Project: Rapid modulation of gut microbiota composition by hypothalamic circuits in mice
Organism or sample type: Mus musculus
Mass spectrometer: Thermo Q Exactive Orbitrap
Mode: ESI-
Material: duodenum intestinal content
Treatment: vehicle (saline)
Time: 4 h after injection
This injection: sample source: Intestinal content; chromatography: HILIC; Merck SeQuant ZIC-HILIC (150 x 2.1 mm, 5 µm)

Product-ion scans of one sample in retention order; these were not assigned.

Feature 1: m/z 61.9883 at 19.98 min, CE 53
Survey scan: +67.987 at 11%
61.988 100

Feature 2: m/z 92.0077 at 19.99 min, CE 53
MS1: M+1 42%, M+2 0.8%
50.091 64
51.465 79
60.421 66
63.959 66
87.556 100

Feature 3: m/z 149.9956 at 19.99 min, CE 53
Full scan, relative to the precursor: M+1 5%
50.687 85
55.372 85
69.118 88
78.178 100
92.479 96

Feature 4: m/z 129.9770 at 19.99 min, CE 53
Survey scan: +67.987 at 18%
61.988 100
107.630 3

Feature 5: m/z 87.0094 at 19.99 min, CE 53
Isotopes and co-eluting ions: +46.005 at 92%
64.716 42
66.322 34
67.407 34
79.461 36
82.885 39
87.009 100

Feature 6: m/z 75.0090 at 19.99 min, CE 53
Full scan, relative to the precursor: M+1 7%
59.707 8
61.942 9
64.981 8
67.483 9
75.009 100

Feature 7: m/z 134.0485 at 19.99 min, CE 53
71.481 10
107.038 31
134.049 100

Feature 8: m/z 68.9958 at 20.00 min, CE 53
59.496 100
64.381 77

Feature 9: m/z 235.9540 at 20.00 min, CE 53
61.926 6
61.988 100
81.061 6
87.939 6
91.991 23
115.034 7
125.021 7
138.169 6

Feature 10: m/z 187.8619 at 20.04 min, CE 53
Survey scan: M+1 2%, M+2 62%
61.988 100
141.869 57
159.880 41
187.862 6

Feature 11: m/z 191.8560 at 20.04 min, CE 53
61.988 100
65.981 5
71.001 6
91.990 10
137.818 6
145.863 41
163.874 23

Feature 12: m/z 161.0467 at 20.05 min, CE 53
77.886 61
91.988 75
91.993 100
145.924 71

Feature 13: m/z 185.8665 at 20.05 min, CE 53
57.976 16
61.988 100
91.988 19
91.994 28
139.874 55
157.885 36

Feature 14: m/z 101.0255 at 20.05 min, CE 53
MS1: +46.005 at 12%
67.005 96
68.080 85
76.030 100
91.991 100

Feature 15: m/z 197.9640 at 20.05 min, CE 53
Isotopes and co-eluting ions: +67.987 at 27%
61.988 100
91.991 12
162.841 10
185.226 8

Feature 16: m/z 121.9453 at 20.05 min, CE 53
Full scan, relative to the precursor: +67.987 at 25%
54.085 11
60.028 11
61.988 100
92.903 14
94.031 26

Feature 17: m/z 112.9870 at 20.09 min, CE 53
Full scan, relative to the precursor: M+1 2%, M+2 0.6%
68.996 100

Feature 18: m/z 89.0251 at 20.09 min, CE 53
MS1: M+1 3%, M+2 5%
50.846 2
71.014 5
82.209 2
89.025 100

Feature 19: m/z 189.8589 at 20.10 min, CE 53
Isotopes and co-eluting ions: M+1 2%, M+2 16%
61.988 100
143.867 60
161.877 40
189.859 8

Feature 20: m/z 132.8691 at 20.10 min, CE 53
59.897 11
68.996 55
69.988 12
71.014 14
91.992 13
132.869 100

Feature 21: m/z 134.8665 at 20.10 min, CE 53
65.014 33
66.010 16
89.025 44
91.991 11
92.026 100
134.867 96

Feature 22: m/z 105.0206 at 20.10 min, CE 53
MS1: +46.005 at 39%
51.717 8
52.423 9
53.086 11
59.014 100

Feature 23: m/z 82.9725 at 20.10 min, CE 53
52.824 78
53.773 100

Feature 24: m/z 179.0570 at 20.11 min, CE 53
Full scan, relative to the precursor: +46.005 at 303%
51.192 87
54.665 93
77.479 93
97.996 91
148.986 100

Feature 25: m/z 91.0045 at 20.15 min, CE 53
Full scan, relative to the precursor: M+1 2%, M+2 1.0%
57.969 65
67.796 89
67.954 100
72.492 85
73.842 77
86.718 79

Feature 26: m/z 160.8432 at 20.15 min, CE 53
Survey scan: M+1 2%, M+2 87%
53.252 2
62.746 3
65.677 3
66.490 2
73.280 3
79.362 3
89.800 4
116.193 3
133.384 3
160.844 100

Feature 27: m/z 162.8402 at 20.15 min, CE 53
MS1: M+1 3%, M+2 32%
61.988 7
76.279 3
78.955 3
162.841 100

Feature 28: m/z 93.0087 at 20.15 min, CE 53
53.784 79
57.570 79
58.648 76
64.877 89
86.178 88
88.546 95
89.946 100

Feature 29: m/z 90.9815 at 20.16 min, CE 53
50.800 75
52.469 86
75.412 82
89.290 100

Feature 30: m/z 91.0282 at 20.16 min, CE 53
56.512 82
61.819 87
68.245 100
75.706 93
